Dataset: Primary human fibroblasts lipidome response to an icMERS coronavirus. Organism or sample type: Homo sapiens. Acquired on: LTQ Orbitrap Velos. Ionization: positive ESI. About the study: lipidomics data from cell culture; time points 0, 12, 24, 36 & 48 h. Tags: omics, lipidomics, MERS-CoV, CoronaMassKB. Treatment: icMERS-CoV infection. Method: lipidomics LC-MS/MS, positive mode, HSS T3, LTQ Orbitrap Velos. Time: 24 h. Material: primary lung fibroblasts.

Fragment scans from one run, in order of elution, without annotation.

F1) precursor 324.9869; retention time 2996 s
[307.3382,100];
[289.3066,25];
[295.1501,17];
[265.1750,12];
[293.0252,10];
[268.8476,10];
[306.3285,10];
[197.0782,9];
[229.2087,8];
[283.2893,7];
[247.2338,7];
[240.1861,7];
[205.2047,7];
[308.1242,7]

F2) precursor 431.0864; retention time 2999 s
[343.0697,100];
[342.1066,60];
[341.1295,30];
[361.0503,21];
[360.0878,12];
[359.0519,6]

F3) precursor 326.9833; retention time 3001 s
[326.9850,100];
[310.9626,1];
[311.9599,1]

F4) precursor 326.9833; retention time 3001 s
[251.0320,100];
[267.1209,40];
[308.3427,13];
[174.9887,13];
[133.1544,12];
[299.3408,9];
[285.2751,8];
[281.3223,6];
[85.0826,6];
[207.1461,5];
[109.0125,4];
[161.1683,3];
[177.1392,3];
[208.2187,3]

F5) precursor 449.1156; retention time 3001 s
[345.0135,100];
[363.0241,96];
[361.0265,49];
[343.0160,42];
[151.0418,39];
[149.0452,34];
[344.0161,31];
[362.0275,27];
[328.9810,11];
[433.0886,9];
[149.0628,6];
[167.0551,6];
[227.0409,6];
[150.0445,6]

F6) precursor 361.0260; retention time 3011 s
[343.3393,100];
[235.2495,36];
[342.3431,35];
[193.1216,28];
[255.2013,25];
[301.2291,23];
[259.2268,18];
[132.0777,17];
[279.1889,11];
[203.2590,11];
[95.1093,10];
[108.9283,9];
[305.2896,9];
[183.1009,8]

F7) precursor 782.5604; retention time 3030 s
[184.0009,100];
[185.0067,25];
[628.6389,11];
[723.7136,10];
[185.9954,9];
[765.7800,5];
[641.6396,4];
[262.0778,4];
[765.0168,3];
[599.6407,3];
[528.4683,2]

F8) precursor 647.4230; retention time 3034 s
[591.3606,100];
[535.2979,70];
[647.4230,66];
[479.2353,11]

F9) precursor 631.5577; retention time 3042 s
[346.4154,100];
[345.3398,56];
[347.3571,45];
[290.2985,24];
[613.7556,23];
[272.2630,23];
[556.7433,20];
[342.4244,20];
[289.3010,19];
[163.1678,18];
[175.1304,15];
[557.6697,14];
[271.2160,13];
[187.1566,13]

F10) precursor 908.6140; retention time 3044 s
[649.6493,100];
[629.6463,43];
[283.0813,40];
[261.8947,32];
[890.7852,25];
[850.7700,20];
[603.7390,20];
[722.8195,16];
[891.6776,16];
[507.4477,14];
[846.8025,13];
[356.1035,13];
[644.8428,11];
[726.6016,10]

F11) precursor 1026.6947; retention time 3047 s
[540.6136,100];
[864.7305,26];
[702.5922,21];
[522.6962,18];
[1008.9110,6]

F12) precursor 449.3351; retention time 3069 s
[291.1746,100];
[431.5222,86];
[290.1386,79];
[141.0974,78];
[142.1489,46];
[308.2690,39];
[289.1195,33];
[85.0904,26];
[309.2238,22];
[413.4103,20];
[433.2773,19];
[99.0652,18];
[86.0713,13];
[143.0883,13]

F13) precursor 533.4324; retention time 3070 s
[515.5403,100];
[525.0904,22];
[516.5695,14];
[475.7283,11];
[505.6927,8];
[377.7193,5];
[477.5273,5];
[445.3761,5];
[251.2839,5];
[181.1158,5];
[337.3626,4];
[433.2806,4];
[459.8075,4];
[409.9661,4]

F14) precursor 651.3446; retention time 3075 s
[295.2641,100];
[634.3427,99];
[322.0012,53];
[633.6704,23];
[277.2413,11];
[632.2581,6];
[371.0790,5];
[595.5651,4];
[632.9669,2];
[181.1405,2]

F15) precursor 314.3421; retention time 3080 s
[296.3489,100];
[297.2933,28];
[273.2814,4];
[279.1607,3];
[278.2417,3];
[298.2329,3];
[272.2654,3];
[86.9986,2];
[268.3091,2];
[100.1051,2]

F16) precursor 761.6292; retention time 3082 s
[184.0189,100];
[184.9977,16];
[718.6586,15];
[576.7064,14];
[620.6907,11];
[743.7861,4];
[744.6876,3];
[752.2999,3];
[703.7983,2];
[702.9406,2];
[702.2078,2]

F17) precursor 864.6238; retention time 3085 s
[679.7265,100];
[806.8204,39];
[651.6672,11];
[846.6835,10];
[805.7430,10];
[184.0992,5];
[283.0590,5];
[847.6309,5];
[766.7812,4];
[805.0201,4];
[681.6521,4];
[582.7256,3];
[680.4193,3];
[733.7411,3]

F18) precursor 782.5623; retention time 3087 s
[184.0114,100];
[184.9933,19];
[723.5620,12];
[185.9643,5];
[599.5375,3];
[261.9936,2];
[722.6140,2]

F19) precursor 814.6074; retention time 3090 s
[629.6950,100];
[756.6904,27];
[628.8281,14];
[673.6810,13];
[627.6411,8];
[184.0473,6];
[755.6877,4]

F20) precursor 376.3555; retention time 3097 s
[358.2314,100];
[359.1826,61];
[257.3082,37];
[184.0080,25];
[293.2873,23];
[367.0912,23];
[316.2475,17];
[166.1663,16];
[141.1342,15];
[111.1237,15];
[313.3100,15];
[137.0414,14];
[360.1734,14];
[151.0093,14]

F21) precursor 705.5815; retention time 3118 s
[184.0232,100];
[185.0273,25];
[687.7175,11];
[186.0169,8];
[686.6968,5]

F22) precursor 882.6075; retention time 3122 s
[183.9690,100];
[795.6229,58];
[822.6397,24];
[697.4366,21];
[824.7441,21];
[740.3560,17];
[864.8559,17];
[811.9669,13];
[627.5295,12];
[807.6650,12];
[559.5251,11];
[572.3676,10];
[806.7526,10];
[784.6735,8]

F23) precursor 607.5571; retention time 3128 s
[265.2540,100];
[266.2450,93];
[267.2640,70];
[268.3263,34];
[589.6909,30];
[322.3392,23];
[248.2563,22];
[533.5752,19];
[551.5297,19];
[247.3136,18];
[532.6587,18];
[323.4006,15];
[249.3085,14];
[269.2931,13]

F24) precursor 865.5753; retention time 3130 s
[681.6273,100];
[808.7396,37];
[606.6637,35];
[848.8010,33];
[806.5491,32];
[542.6934,28];
[807.7952,24];
[759.3775,21];
[184.0269,13];
[541.3765,11];
[568.4652,11];
[704.7294,8];
[464.5194,8];
[602.5814,7]

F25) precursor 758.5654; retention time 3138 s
[183.9782,100];
[682.5782,34];
[700.6093,28];
[184.9779,21];
[186.0623,8];
[520.6080,5];
[538.5568,5];
[699.7299,4];
[604.7288,4]

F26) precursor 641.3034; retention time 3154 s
[624.3157,100];
[267.2019,73];
[340.0235,33];
[623.5018,21];
[249.2100,5];
[622.1714,3]

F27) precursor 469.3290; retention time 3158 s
[451.4763,100];
[452.4679,71];
[329.3130,63];
[450.4639,23];
[395.4667,12];
[330.3330,11];
[217.0398,9];
[423.6905,9];
[433.5030,9];
[327.7678,7];
[394.6945,6];
[447.3615,6];
[247.2532,5];
[371.8355,5]

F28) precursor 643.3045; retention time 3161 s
[626.2563,100];
[267.2405,36];
[268.2495,15];
[269.2707,14];
[342.0612,10];
[341.0727,8];
[624.7889,7];
[340.1416,5]

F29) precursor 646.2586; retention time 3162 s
[629.4612,100];
[627.9617,47];
[364.3507,45];
[628.7307,40];
[286.3018,38];
[341.2987,31];
[339.2433,29];
[267.3367,28];
[588.3704,26];
[342.2329,24];
[491.5693,23];
[611.3320,19];
[173.1699,17];
[268.2574,15]

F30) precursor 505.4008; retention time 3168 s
[487.5018,100];
[488.5583,26];
[449.4956,13];
[496.8647,11];
[486.5224,10];
[469.5599,7];
[445.4737,7];
[447.4324,7];
[460.4651,5];
[419.7434,5];
[363.4500,5];
[417.4809,4];
[248.2870,4];
[475.5641,4]
